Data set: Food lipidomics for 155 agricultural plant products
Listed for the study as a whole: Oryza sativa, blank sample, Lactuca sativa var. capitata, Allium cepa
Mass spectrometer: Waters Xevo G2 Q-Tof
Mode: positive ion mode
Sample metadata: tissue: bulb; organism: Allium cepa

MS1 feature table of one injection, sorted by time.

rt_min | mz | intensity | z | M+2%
10.30 | 167.031 | 7.7e2 | - | -
10.31 | 207.156 | 4.3e2 | - | -
10.31 | 139.123 | 3.9e2 | - | -
10.31 | 167.038 | 6.0e2 | - | -
10.31 | 279.159 | 5.2e2 | - | -
10.31 | 209.082 | 2.9e2 | - | -
10.32 | 149.931 | 8.0e2 | - | -
10.32 | 666.710 | 4.0e2 | - | -
10.32 | 150.027 | 3.8e2 | - | -
10.32 | 998.911 | 4.0e2 | - | -
10.33 | 782.564 | 4.0e2 | - | -
10.33 | 573.473 | 3.6e2 | - | -
10.34 | 710.484 | 3.1e2 | - | -
10.34 | 167.035 | 6.3e2 | - | -
10.34 | 667.720 | 2.8e2 | - | -
10.35 | 198.161 | 5.3e2 | - | -
10.35 | 111.091 | 4.4e2 | - | -
10.35 | 695.462 | 4.2e2 | - | -
10.35 | 960.908 | 4.1e2 | - | -
10.35 | 1001.912 | 3.6e2 | - | -
10.36 | 392.299 | 3.4e2 | - | -
10.36 | 960.891 | 8.4e2 | - | -
10.36 | 279.163 | 3.4e2 | - | -
10.36 | 758.576 | 3.3e2 | - | -
10.36 | 693.441 | 3.1e2 | - | -
10.37 | 710.451 | 3.3e2 | - | -
10.37 | 666.698 | 2.8e2 | - | -
10.37 | 129.103 | 5.7e2 | - | -
10.38 | 149.024 | 9.0e2 | - | -
10.38 | 690.487 | 4.1e2 | - | -
10.38 | 169.126 | 2.9e2 | - | -
10.39 | 961.893 | 6.3e2 | - | -
10.39 | 666.711 | 4.3e2 | - | -
10.39 | 427.388 | 3.3e2 | - | -
10.39 | 712.487 | 6.9e2 | - | -
10.39 | 714.498 | 4.0e2 | - | -
10.39 | 149.022 | 1.0e3 | - | -
10.39 | 710.478 | 2.9e2 | - | -
10.40 | 190.960 | 9.2e2 | - | -
10.41 | 171.154 | 3.8e2 | - | -
